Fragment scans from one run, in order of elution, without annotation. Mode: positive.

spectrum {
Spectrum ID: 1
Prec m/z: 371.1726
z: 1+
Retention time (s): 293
#Peak m/z,rel_int
371.1744,60
352.1638,70
270.0758,549
242.0811,196
241.0732,97
239.0572,116
217.0366,186
203.0212,617
199.0263,375
189.0055,1000
185.0107,648
174.9899,485
170.9948,169
169.0155,62
157.0155,62
145.0154,64
143.0000,78
131.0002,114
}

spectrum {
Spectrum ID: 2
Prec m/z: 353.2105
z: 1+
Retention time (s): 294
#Peak m/z,rel_int
335.1894,99
259.1216,583
242.1147,85
241.1110,1000
223.1005,79
207.0993,67
205.0743,37
95.0857,37
81.0704,35
}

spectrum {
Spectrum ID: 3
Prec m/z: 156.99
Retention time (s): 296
#Peak m/z,rel_int
133.9746,233
125.0026,435
115.9642,1000
106.9922,292
97.0079,142
92.9484,109
78.9975,40
74.9381,311
}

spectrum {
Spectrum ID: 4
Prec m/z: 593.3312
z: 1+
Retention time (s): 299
#Peak m/z,rel_int
427.2441,66
329.1716,497
327.1914,74
293.1358,85
261.1462,233
261.1091,274
259.1303,232
257.1507,100
245.1151,101
243.0990,83
229.1198,661
203.1042,72
193.0833,574
191.1043,61
189.0883,67
177.0888,63
161.0571,1000
135.0417,67
}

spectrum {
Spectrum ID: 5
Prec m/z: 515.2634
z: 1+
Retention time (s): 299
#Peak m/z,rel_int
515.2628,1000
488.2712,22
487.2662,107
466.7206,16
426.9580,20
223.8381,15
218.9082,15
105.8465,15
95.0854,19
}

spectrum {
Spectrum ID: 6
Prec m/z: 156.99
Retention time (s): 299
#Peak m/z,rel_int
133.9746,221
125.0026,443
115.9642,1000
106.9922,285
97.0079,129
92.9485,103
78.9975,40
74.9381,290
}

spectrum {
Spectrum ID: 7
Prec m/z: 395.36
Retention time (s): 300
#Peak m/z,rel_int
395.3625,234
378.3553,49
377.3527,291
312.1208,68
311.1171,496
294.0900,33
198.2045,70
198.1855,45
197.2011,780
182.1538,171
180.1743,55
99.1001,54
98.0967,1000
96.0810,31
81.0703,38
57.0705,38
}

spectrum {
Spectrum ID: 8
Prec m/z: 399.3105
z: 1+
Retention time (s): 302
#Peak m/z,rel_int
135.1165,177
121.1010,328
113.0961,171
111.0441,205
109.1012,500
107.0858,284
101.0598,207
99.0806,264
95.0858,1000
93.0701,318
85.1015,301
83.0860,334
81.0703,999
71.0860,528
69.0704,393
67.0548,735
57.0704,206
55.0549,327
}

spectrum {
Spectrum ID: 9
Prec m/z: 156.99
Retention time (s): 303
#Peak m/z,rel_int
133.9745,232
125.0024,407
115.9641,1000
106.9921,270
97.0078,122
92.9483,108
78.9974,48
74.9380,307
}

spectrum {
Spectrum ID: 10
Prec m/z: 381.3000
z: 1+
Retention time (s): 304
#Peak m/z,rel_int
135.1165,379
121.1011,457
119.0855,151
109.1013,583
107.0858,404
99.0807,410
97.1015,155
97.0651,158
95.0859,969
93.0703,450
83.0859,296
81.0703,1000
79.0547,155
71.0860,574
69.0705,411
67.0548,662
57.0341,164
55.0550,163
}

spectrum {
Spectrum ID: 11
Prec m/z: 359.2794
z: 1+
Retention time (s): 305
#Peak m/z,rel_int
323.2587,318
305.2472,433
175.1478,241
149.1326,716
135.1167,389
121.1012,305
113.0963,418
109.1013,397
107.0856,377
99.0809,291
95.0858,1000
93.0703,343
85.1017,323
83.0859,277
81.0704,700
71.0861,346
69.0704,505
67.0549,356
}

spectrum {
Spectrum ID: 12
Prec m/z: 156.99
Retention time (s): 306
#Peak m/z,rel_int
133.9745,227
125.0025,396
115.9642,1000
106.9921,262
97.0079,113
92.9484,102
78.9975,44
74.9380,308
}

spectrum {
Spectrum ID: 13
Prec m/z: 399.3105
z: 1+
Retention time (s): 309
#Peak m/z,rel_int
133.1010,139
121.1010,195
113.0962,153
109.1012,459
107.0857,209
99.0807,166
95.0858,1000
93.0702,282
85.1015,292
83.0859,344
81.0703,878
71.0860,418
69.0704,317
67.0547,593
63.8911,188
57.0705,193
57.0341,169
55.0549,270
}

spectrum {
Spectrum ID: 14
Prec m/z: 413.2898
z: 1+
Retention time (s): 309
#Peak m/z,rel_int
149.1324,61
147.1170,51
137.1324,61
135.1170,117
131.0859,48
123.1168,160
121.1013,160
109.1012,287
107.0858,116
95.0858,1000
93.0701,141
83.0859,127
81.0702,958
79.0547,65
71.0860,141
69.0703,161
67.0547,714
55.0548,63
}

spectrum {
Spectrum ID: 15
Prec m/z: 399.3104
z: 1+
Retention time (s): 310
#Peak m/z,rel_int
121.1012,207
113.0961,203
109.1013,450
107.0857,205
99.0806,224
97.1015,152
95.0858,1000
93.0701,255
85.1015,307
83.0859,338
81.0703,984
79.0546,165
71.0860,398
69.0704,313
67.0548,643
57.0705,170
57.0341,197
55.0549,248
}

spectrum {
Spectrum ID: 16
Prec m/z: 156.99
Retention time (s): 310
#Peak m/z,rel_int
133.9745,232
125.0025,360
115.9641,1000
106.9921,231
97.0078,103
92.9483,110
78.9974,38
74.9380,300
}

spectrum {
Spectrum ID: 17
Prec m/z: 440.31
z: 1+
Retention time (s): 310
#Peak m/z,rel_int
440.3058,1000
411.2693,7
393.2586,17
385.2518,13
367.2416,31
365.2622,7
310.2055,13
309.2028,32
63.9772,50
}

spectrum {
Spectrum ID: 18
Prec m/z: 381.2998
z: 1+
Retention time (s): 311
#Peak m/z,rel_int
135.1167,207
123.1168,179
121.1012,266
113.0962,277
109.1013,471
107.0857,213
99.0807,302
95.0858,1000
93.0702,283
85.1015,445
83.0859,255
81.0703,997
71.0860,463
69.0704,311
67.0548,635
57.0705,193
57.0341,170
55.0549,174
}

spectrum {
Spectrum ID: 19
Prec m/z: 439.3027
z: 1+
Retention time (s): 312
#Peak m/z,rel_int
439.3026,1000
309.2031,15
136.1409,9
123.8859,7
111.8839,8
110.0198,9
63.9767,130
}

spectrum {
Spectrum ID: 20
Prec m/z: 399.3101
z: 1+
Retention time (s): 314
#Peak m/z,rel_int
123.1167,158
121.1012,202
113.0961,196
109.1013,443
107.0857,225
99.0807,220
97.1015,139
95.0858,1000
93.0702,227
85.1015,283
83.0859,312
81.0703,898
79.0547,139
71.0860,412
69.0704,320
67.0548,666
57.0341,178
55.0549,252
}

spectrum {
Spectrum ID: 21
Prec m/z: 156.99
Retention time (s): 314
#Peak m/z,rel_int
133.9745,227
125.0024,318
115.9641,1000
106.9921,200
97.0078,87
92.9484,105
78.9974,30
74.9380,289
}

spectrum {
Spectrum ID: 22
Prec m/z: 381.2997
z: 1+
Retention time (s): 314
#Peak m/z,rel_int
135.1167,224
123.1168,160
121.1012,257
113.0962,242
109.1013,438
107.0857,256
99.0807,255
95.0858,1000
93.0702,295
85.1015,415
83.0859,230
81.0703,987
71.0861,457
69.0704,322
67.0548,608
57.0705,184
57.0341,168
55.0549,153
}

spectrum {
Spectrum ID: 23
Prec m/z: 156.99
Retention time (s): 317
#Peak m/z,rel_int
133.9745,239
125.0025,315
115.9641,1000
106.9921,192
97.0078,92
92.9484,104
78.9974,35
74.9380,296
}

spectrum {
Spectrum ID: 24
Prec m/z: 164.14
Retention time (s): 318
#Peak m/z,rel_int
164.1431,1000
131.9741,203
113.9638,668
100.0242,22
90.9479,78
72.9376,167
}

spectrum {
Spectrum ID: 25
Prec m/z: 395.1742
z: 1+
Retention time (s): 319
#Peak m/z,rel_int
395.1737,38
312.1196,44
311.1169,497
182.1539,160
99.1002,33
98.0967,1000
}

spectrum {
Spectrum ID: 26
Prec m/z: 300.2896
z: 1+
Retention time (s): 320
#Peak m/z,rel_int
300.2894,1000
282.2791,184
264.2686,70
252.2679,52
109.1013,26
104.0707,570
100.0759,34
95.0856,31
85.1016,34
83.0858,34
81.0702,26
71.0860,115
69.0704,24
67.0547,31
58.0657,364
57.0705,198
56.0501,27
55.0547,24
}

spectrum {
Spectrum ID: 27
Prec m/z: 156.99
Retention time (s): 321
#Peak m/z,rel_int
133.9745,232
125.0025,307
115.9641,1000
106.9921,205
97.0078,90
92.9484,105
78.9974,33
74.9380,296
}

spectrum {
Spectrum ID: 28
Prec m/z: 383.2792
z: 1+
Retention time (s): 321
#Peak m/z,rel_int
137.1324,79
135.1169,62
123.1169,167
121.1008,84
119.0855,80
109.1013,419
107.0857,86
99.0808,60
96.0891,66
95.0858,988
93.0702,73
83.0858,130
81.0703,1000
79.0548,61
71.0862,80
69.0704,173
67.0548,854
55.0548,87
}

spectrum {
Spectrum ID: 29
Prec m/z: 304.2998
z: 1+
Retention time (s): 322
#Peak m/z,rel_int
304.2993,648
213.2399,39
212.2369,544
107.0857,40
93.0701,53
92.0579,48
91.0545,1000
58.0657,332
}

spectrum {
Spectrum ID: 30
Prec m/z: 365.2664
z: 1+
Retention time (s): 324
#Peak m/z,rel_int
365.2662,1000
347.2549,42
324.2832,14
276.7836,12
271.1759,25
263.1357,13
253.1637,15
218.8003,10
166.8664,11
126.0987,11
91.0544,32
}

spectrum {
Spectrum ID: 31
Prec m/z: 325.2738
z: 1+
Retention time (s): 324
#Peak m/z,rel_int
193.1587,105
175.1482,132
135.1168,271
133.1012,119
123.1169,178
121.1014,172
109.1014,381
107.0858,176
99.0807,615
97.1015,109
95.0859,814
93.0702,248
83.0860,243
81.0704,817
71.0861,1000
69.0705,291
67.0548,450
55.0550,112
}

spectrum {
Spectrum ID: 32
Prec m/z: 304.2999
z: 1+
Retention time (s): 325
#Peak m/z,rel_int
304.2995,704
213.2412,44
212.2371,617
93.0702,41
92.0579,38
91.0546,1000
81.0704,35
58.0658,363
}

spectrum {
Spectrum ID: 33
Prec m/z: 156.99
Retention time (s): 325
#Peak m/z,rel_int
133.9746,230
125.0026,276
115.9642,1000
106.9922,176
97.0079,83
92.9484,102
74.9381,298
}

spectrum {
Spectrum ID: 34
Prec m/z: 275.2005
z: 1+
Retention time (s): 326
#Peak m/z,rel_int
275.2003,1000
159.1165,210
147.1167,663
145.1010,253
133.1012,930
131.0856,223
119.0856,536
107.0858,241
105.0701,773
95.0859,216
93.0702,246
91.0546,442
83.0860,177
81.0704,312
79.0547,150
69.0705,164
67.0548,240
55.0548,151
}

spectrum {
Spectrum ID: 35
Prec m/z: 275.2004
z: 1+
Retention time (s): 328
#Peak m/z,rel_int
275.2001,661
159.1166,290
147.1166,812
145.1009,301
135.1166,692
133.1010,809
121.1012,702
119.0855,785
107.0857,725
105.0700,764
95.0857,492
93.0701,1000
91.0545,533
81.0703,599
79.0546,558
69.0704,337
67.0548,404
55.0549,283
}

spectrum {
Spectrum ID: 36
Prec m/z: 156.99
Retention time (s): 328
#Peak m/z,rel_int
133.9745,245
125.0025,265
115.9641,1000
106.9921,163
97.0079,82
92.9484,108
74.9380,296
}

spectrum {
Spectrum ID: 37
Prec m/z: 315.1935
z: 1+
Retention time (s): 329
#Peak m/z,rel_int
315.1956,157
269.1891,49
227.1425,88
213.1271,49
199.1114,93
188.1144,93
187.1116,1000
133.1012,40
109.1013,32
81.0703,32
65.0925,103
65.0889,37
60.0449,101
}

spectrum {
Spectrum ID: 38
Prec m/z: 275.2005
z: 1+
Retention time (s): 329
#Peak m/z,rel_int
275.2001,942
161.1323,243
159.1165,244
147.1165,830
145.1009,302
133.1010,1000
131.0854,265
121.1010,208
119.0856,782
107.0857,318
105.0700,861
95.0858,292
93.0702,312
91.0545,530
81.0703,428
69.0704,253
67.0547,243
55.0549,189
}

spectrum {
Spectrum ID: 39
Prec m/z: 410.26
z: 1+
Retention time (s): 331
#Peak m/z,rel_int
321.1686,64
282.1389,262
281.1355,1000
269.1355,66
249.1458,192
211.0937,43
183.0630,44
169.0469,294
156.0390,216
113.0210,95
109.1015,41
97.0263,196
96.0185,141
95.0859,47
93.0701,32
81.0703,41
69.0702,32
67.0547,34
}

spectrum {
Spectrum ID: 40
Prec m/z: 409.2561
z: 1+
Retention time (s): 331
#Peak m/z,rel_int
409.2548,88
321.1656,33
282.1389,109
281.1353,1000
269.1349,34
169.0466,139
156.0392,107
113.0209,43
97.0264,59
96.0187,46
64.0568,78
}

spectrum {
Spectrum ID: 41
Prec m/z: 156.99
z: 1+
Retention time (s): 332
#Peak m/z,rel_int
133.9745,237
125.0025,236
115.9641,1000
106.9921,150
97.0079,60
92.9484,101
74.9380,292
}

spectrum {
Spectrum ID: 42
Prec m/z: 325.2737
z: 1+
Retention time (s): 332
#Peak m/z,rel_int
175.1479,163
161.1320,132
135.1169,125
123.1169,122
121.1012,167
113.0962,209
109.1013,345
107.0857,127
99.0807,626
97.1014,117
95.0858,731
93.0702,175
85.1016,279
83.0859,186
81.0703,716
71.0861,1000
69.0704,177
67.0548,380
}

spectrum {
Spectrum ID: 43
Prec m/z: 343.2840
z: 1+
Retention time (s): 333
#Peak m/z,rel_int
282.2792,260
161.1321,203
137.1322,125
135.1166,164
123.1167,174
121.1013,206
113.0962,319
109.1014,468
99.0807,293
95.0858,1000
93.0701,143
85.1016,326
83.0860,203
81.0703,793
71.0861,407
69.0704,245
67.0548,508
57.0706,118
}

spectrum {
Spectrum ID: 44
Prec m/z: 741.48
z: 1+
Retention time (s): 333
#Peak m/z,rel_int
400.2081,118
399.2050,1000
398.2084,45
380.1969,55
379.1935,53
298.1079,239
287.1156,95
270.1116,92
269.1051,465
267.0859,113
227.0579,97
213.0423,170
203.0215,139
199.0267,178
189.0059,281
185.0110,180
174.9903,117
170.9952,96
}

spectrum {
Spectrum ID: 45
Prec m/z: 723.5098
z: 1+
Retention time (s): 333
#Peak m/z,rel_int
399.2424,58
382.2354,116
381.2319,1000
287.1534,77
269.1429,222
251.1315,42
}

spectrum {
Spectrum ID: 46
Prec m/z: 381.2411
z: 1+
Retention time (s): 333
#Peak m/z,rel_int
363.2199,193
287.1528,366
270.1476,58
269.1427,1000
251.1315,256
250.1438,45
230.0083,41
229.9878,34
157.8508,31
95.0860,71
81.0704,43
}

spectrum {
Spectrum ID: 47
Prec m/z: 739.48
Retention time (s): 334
#Peak m/z,rel_int
398.2076,189
397.2045,1000
396.2080,125
380.1974,148
379.1938,926
378.1956,65
361.1830,115
349.1828,83
296.1074,67
286.1176,74
285.1153,665
284.1152,94
283.0969,52
268.1110,220
267.1043,757
266.0959,382
265.0882,76
226.0656,70
}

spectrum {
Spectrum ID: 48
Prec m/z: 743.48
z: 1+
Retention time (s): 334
#Peak m/z,rel_int
402.2033,144
401.2007,1000
400.2080,335
399.2050,308
300.1031,275
298.1078,102
271.0999,443
270.1105,134
269.1055,160
215.0376,170
205.0174,118
201.0220,175
191.0011,236
189.0063,144
187.0065,163
185.0113,108
176.9858,103
172.9908,114
}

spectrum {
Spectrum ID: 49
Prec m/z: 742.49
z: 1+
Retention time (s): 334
#Peak m/z,rel_int
401.2007,417
400.2078,426
399.2049,1000
298.1078,294
287.1159,107
271.0988,144
270.1100,204
269.1056,532
267.0883,145
227.0580,122
213.0423,204
203.0216,159
199.0267,234
191.0011,74
189.0060,341
185.0111,224
174.9904,151
170.9953,146
}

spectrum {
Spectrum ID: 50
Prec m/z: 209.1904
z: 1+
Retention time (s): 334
#Peak m/z,rel_int
209.1904,442
191.1797,172
149.1328,149
135.1171,427
123.1172,99
121.1016,294
109.1016,774
107.0860,204
97.1017,242
95.0861,1000
93.0704,182
83.0862,340
81.0705,538
69.0706,470
69.0343,147
67.0550,373
57.0707,108
55.0550,220
}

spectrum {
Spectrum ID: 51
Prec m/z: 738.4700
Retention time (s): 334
#Peak m/z,rel_int
398.2080,65
397.2045,1000
396.2080,244
379.1938,681
378.1969,120
361.1835,89
349.1819,76
296.1071,109
285.1152,552
284.1147,155
268.1124,232
267.1042,649
266.0959,647
252.1172,48
252.0815,55
226.0659,117
72.9378,49
55.9351,57
}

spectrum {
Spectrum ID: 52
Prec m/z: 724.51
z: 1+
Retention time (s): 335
#Peak m/z,rel_int
399.2427,52
383.2365,31
382.2353,379
381.2320,1000
287.1535,105
270.1462,52
269.1429,265
251.1317,48
}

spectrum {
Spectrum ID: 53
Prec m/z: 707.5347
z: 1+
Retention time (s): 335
#Peak m/z,rel_int
384.2667,88
383.2650,509
366.2567,176
365.2543,1000
271.1759,143
253.1651,93
64.0311,32
}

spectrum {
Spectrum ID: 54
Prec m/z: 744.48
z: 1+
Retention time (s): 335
#Peak m/z,rel_int
403.2009,143
402.2032,400
401.2006,1000
400.2088,109
301.1066,86
300.1031,271
289.1101,108
272.1052,173
271.1003,476
269.0811,115
229.0535,106
215.0376,180
205.0172,160
201.0220,204
191.0013,320
187.0063,206
176.9860,154
172.9904,117
}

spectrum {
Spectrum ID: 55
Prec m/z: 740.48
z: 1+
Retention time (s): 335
#Peak m/z,rel_int
399.2051,1000
398.2074,132
397.2048,284
380.1965,122
379.1941,316
298.1078,214
287.1161,96
285.1152,239
269.1051,367
268.1086,89
267.1077,267
227.0576,95
213.0427,126
203.0216,111
199.0267,154
189.0060,211
185.0107,126
170.9952,91
}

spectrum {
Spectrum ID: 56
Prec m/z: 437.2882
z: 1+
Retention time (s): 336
#Peak m/z,rel_int
437.2868,216
392.2010,113
348.2596,61
347.2561,976
281.1215,528
280.1129,837
265.0526,56
262.1018,982
262.0749,100
260.0839,57
252.0815,277
248.0485,64
238.0660,215
234.0713,193
225.0581,100
113.0214,1000
95.0859,65
51.9407,77
}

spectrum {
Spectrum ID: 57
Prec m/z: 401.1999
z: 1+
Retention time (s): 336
#Peak m/z,rel_int
300.1031,551
299.1129,120
272.1075,240
271.0971,164
269.0842,166
229.0531,118
215.0372,210
205.0172,463
203.0216,123
201.0219,412
191.0012,1000
190.0091,113
189.0060,211
187.0064,428
176.9856,566
174.9904,126
172.9909,202
132.9957,119
}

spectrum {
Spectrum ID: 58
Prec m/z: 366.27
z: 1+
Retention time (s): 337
#Peak m/z,rel_int
366.2702,1000
271.1748,39
178.2188,33
153.0891,27
}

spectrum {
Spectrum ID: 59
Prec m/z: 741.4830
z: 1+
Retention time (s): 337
#Peak m/z,rel_int
400.2087,110
399.2050,1000
380.1961,49
298.1081,270
287.1147,91
270.1119,100
269.1051,430
267.0868,134
255.0897,37
227.0582,90
217.0373,53
213.0423,135
203.0217,158
199.0266,187
189.0059,269
185.0108,148
174.9904,120
170.9951,73
}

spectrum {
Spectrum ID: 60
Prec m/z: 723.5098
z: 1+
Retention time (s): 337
#Peak m/z,rel_int
399.2422,63
382.2349,112
381.2318,1000
287.1532,80
269.1427,207
251.1317,32
64.0886,33
}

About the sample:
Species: Euphorbiaceae
Instrument: Q-Exactive Plus
Preparation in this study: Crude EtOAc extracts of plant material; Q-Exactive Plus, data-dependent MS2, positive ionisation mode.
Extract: ethyl acetate
Setting: New Caledonia
Method: Q-Exactive Plus, ddMS2, positive mode
Material: plant crude extract
Project: New Caledonian Euphorbiaceae part1
